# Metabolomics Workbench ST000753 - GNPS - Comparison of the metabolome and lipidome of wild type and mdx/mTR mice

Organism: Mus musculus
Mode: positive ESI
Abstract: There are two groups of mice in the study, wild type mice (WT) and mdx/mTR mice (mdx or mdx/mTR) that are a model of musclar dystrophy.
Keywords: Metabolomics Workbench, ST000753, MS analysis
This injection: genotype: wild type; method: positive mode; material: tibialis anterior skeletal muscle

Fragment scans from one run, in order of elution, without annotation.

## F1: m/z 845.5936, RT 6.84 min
787.6055 999
184.0730 104
834.6014 81
786.6077 76
835.6052 46
648.5028 30
704.5900 25

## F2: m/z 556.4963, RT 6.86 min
521.4632 999
285.2433 515
556.4949 505
311.2596 385
313.2781 149
283.2283 118
339.2863 57
257.2091 56
539.4841 40
539.4586 30

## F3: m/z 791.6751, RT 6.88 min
651.5356 999
184.0729 36
650.5270 31

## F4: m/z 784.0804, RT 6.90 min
184.0731 999
185.0761 80
724.5198 34
125.0029 32
578.5161 30

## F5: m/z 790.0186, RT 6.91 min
184.0729 999
185.0768 322
186.0775 226
649.5257 201
605.5522 49
651.5319 38
187.0790 37
733.5459 35
605.5712 33

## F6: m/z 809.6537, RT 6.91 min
184.0733 999
185.0755 67
750.5240 60
626.5217 44

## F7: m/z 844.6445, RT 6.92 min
786.6040 999
844.6416 311
184.0733 105
703.5660 94
659.5984 29

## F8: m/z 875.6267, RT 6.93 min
651.5360 999
875.6257 312
774.5434 102
788.6153 26
446.3043 22
225.0999 21

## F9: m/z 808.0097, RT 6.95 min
184.0729 999
652.5396 212
749.5115 110
185.0759 109
787.6052 76
625.5159 72
786.5959 47
749.5814 39
653.5418 34
124.9999 32
788.6028 31
666.5472 25
603.5359 24
651.5331 24

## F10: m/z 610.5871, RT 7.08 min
610.5884 999
59.0632 182
575.4944 155
312.2609 45
338.2769 44
593.5060 38
534.5287 37
339.2784 27
313.2659 26
311.2578 24
264.2709 19
337.2749 15
552.5295 12
608.6541 11

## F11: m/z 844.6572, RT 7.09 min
703.5679 999
786.6026 783
659.6004 97
184.0739 95

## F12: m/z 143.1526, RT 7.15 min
143.1533 999
59.0645 207
102.0928 115
101.1034 81
84.0842 17
